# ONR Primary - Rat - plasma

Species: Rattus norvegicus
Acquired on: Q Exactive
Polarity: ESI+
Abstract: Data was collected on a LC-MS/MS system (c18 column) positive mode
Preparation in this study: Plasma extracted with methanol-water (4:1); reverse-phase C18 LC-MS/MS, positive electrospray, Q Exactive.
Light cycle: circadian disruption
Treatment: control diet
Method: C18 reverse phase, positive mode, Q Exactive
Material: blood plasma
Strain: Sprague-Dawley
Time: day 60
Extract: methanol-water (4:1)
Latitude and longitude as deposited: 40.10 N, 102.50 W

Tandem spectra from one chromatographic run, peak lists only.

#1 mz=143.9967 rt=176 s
m/z 84.9598[100] 122.0192[86] 120.0235[57] 97.0076[25] 102.9703[24] 120.9806[9] 79.0182[5] 78.9969[5] 121.9659[4] 60.9581[2] 56.9652[2] 121.0267[2]

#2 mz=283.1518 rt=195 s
m/z 283.1506[100] 261.0425[72] 243.0322[5] 58.0606[5] 62.9365[4]

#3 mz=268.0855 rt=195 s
m/z 245.0695[100] 227.0588[60] 263.0800[40] 246.0733[7] 189.0430[7] 244.9039[6] 70.8891[4]

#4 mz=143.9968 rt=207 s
m/z 122.0192[100] 84.9598[92] 120.0235[67] 97.0076[29] 102.9703[23] 120.9807[13] 121.9662[6] 78.9973[5] 60.9581[3] 79.0179[3] 88.0232[2] 116.0018[2] 98.0965[2]

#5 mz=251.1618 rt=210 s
m/z 251.1614[100] 229.0737[5]

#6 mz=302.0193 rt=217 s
m/z 112.0995[100] 70.0654[22] 255.1122[20] 90.9479[13] 302.0191[8] 243.0065[7] 116.9507[7] 261.0164[7] 99.9478[6] 72.9374[6] 132.9454[6] 125.9613[5] 71.9295[5] 99.0916[5]

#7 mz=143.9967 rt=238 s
m/z 122.0191[100] 84.9598[77] 120.0235[56] 97.0076[24] 102.9702[17] 121.9660[13] 120.9810[9] 79.0179[9] 60.9580[3] 62.9293[3] 88.0232[3] 56.9652[2] 120.9647[2]

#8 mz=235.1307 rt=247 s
m/z 235.1303[100] 211.9405[17] 151.0755[14] 102.0549[12] 171.0326[9] 159.0985[8] 56.0501[6] 88.1183[6]

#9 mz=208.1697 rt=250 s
m/z 84.9598[100] 208.1695[77] 102.9704[25] 143.9967[25] 125.9861[9] 149.0601[8] 120.9811[7] 162.0079[2]

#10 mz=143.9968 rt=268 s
m/z 122.0192[100] 84.9598[74] 120.0236[44] 97.0076[23] 121.9660[22] 102.9701[16] 79.0181[16] 88.0230[12] 120.9808[8] 60.9580[7] 56.9653[6] 62.9295[5] 78.9972[3] 120.9648[3]

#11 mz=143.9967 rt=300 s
m/z 121.9661[100] 122.0192[97] 84.9598[69] 120.0235[34] 97.0075[19] 79.0180[18] 62.9294[18] 102.9701[17] 120.9649[13] 88.0231[12] 120.9805[9] 60.9580[8] 103.9555[7] 56.9652[6]

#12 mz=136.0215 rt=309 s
m/z 136.0215[100] 121.0883[3] 107.0856[3] 93.0700[3] 79.0544[3] 70.9421[3] 111.9676[2] 81.0700[1] 53.9172[1]

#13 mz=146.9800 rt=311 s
m/z 123.9643[100] 124.0148[24] 64.9276[16] 105.9536[11] 122.0194[7] 130.0281[3] 105.0697[3] 123.0229[3] 146.9811[3] 108.0999[2]

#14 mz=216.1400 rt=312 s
m/z 151.9376[100] 216.1384[74] 133.9268[34] 174.9538[6] 92.9002[5] 95.0858[4] 169.9479[4] 152.9367[4]

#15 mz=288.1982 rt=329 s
m/z 288.1964[100] 184.2057[39] 271.1725[28] 242.1930[23] 95.0852[21] 81.0699[20] 109.1012[13] 83.0855[11] 148.1116[10] 55.0547[10] 97.1009[9] 270.1847[8] 87.0261[8] 90.9769[8]

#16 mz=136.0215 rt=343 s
m/z 136.0215[100] 70.9420[4] 107.0851[3] 121.0878[3] 111.9684[2] 107.0495[2] 95.0859[2] 131.8247[1]

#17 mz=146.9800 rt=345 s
m/z 123.9643[100] 124.0148[25] 64.9276[22] 105.9535[11] 105.0697[9] 130.0289[3] 91.0539[3] 123.0226[3] 122.0192[3] 119.0854[3] 102.9891[2] 146.9805[2]

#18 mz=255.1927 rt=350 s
m/z 255.1919[100] 176.9374[11] 173.1323[11] 232.9274[10] 69.0699[7] 237.0948[6]

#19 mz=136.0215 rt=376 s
m/z 136.0215[100] 70.9422[5] 107.0853[5] 81.0700[5] 93.0700[5] 129.9789[3] 107.0494[3] 121.0883[3] 67.0547[2] 91.0541[2] 79.0543[2] 111.9688[2] 94.8999[2] 88.9525[2]

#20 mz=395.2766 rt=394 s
m/z 395.2763[100] 220.8317[6] 329.7741[6] 380.7943[5] 76.0444[5] 100.8657[5] 105.0882[5]

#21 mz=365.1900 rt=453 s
m/z 301.1454[100] 319.1563[96] 299.1305[22] 281.1191[18] 279.1026[12] 283.1352[11] 337.1663[10] 302.1487[7] 324.1628[6] 320.1603[6] 297.1144[6] 342.1720[6] 72.9374[6] 319.1187[3]

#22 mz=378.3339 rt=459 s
m/z 378.3350[100] 116.0706[28] 70.0654[10] 359.8370[6]

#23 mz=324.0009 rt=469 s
m/z 264.9877[100] 198.9538[33] 324.0013[28] 239.0086[23] 196.9984[18] 212.9699[18] 158.9591[13] 181.9502[12] 251.9796[9] 281.9901[8] 238.0009[8] 112.9296[8] 282.9984[8] 196.9379[7]

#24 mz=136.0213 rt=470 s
m/z 136.0214[100] 121.0883[4] 107.0854[4] 70.9421[3] 91.0542[2] 109.0762[2] 107.0494[2] 94.8997[2] 112.9098[1] 83.0072[1] 58.9573[1]

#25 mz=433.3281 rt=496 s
m/z 329.1771[100] 347.1876[51] 433.3301[41] 327.1609[21] 311.1659[11] 307.1354[10] 309.1494[8] 399.0449[8] 388.1906[7] 174.0243[7] 196.9887[7] 117.1032[6] 120.9548[6] 57.0706[5]

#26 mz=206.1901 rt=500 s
m/z 206.1902[100] 115.9639[62] 133.9744[24] 113.9635[12] 184.0016[7] 131.9742[5] 114.9651[5] 165.9906[4] 80.9478[4] 116.9718[4] 132.9755[3] 148.1115[1] 116.0526[1]

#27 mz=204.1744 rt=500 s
m/z 113.9636[100] 204.1746[79] 131.9741[48] 154.9900[10] 72.9373[8] 112.9667[6] 90.9477[4] 148.1119[2] 130.9772[2]

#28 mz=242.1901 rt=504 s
m/z 242.1906[100] 133.0567[5] 54.9359[4]

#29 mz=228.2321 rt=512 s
m/z 228.2312[100] 211.1250[10] 157.1650[8]

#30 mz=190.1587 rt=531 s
m/z 190.1586[100] 149.0238[51] 51.0207[5] 90.9192[5] 68.8975[4]

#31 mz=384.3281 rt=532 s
m/z 384.3293[100] 80.9479[23] 92.0526[9] 125.1582[6] 112.0992[6]

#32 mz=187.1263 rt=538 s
m/z 88.0215[100] 187.1236[99] 122.9644[80] 83.0856[28] 145.9803[27] 52.9378[5]

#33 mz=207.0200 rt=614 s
m/z 115.9641[100] 133.9746[35] 184.0016[10] 165.9910[8] 116.9717[6]

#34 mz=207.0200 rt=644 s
m/z 115.9640[100] 133.9745[39] 184.0017[13] 165.9909[6] 156.9904[3] 116.9720[3]

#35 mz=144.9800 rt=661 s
m/z 121.9661[100] 62.9294[19] 103.9556[11] 120.9652[7]

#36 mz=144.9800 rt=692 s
m/z 121.9661[100] 62.9295[23] 103.9556[11] 120.9648[8] 144.9820[2] 122.9644[2]

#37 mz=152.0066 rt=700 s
m/z 97.0096[100] 88.0043[99] 115.9642[40] 138.9801[15] 81.8965[10]

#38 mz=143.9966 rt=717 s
m/z 121.9661[100] 84.9597[68] 79.0180[63] 122.0191[59] 88.0232[42] 120.9649[32] 62.9294[20] 102.9702[17] 120.0236[14] 56.9653[11] 70.0128[10] 120.9803[9] 103.9554[9] 60.9581[9]
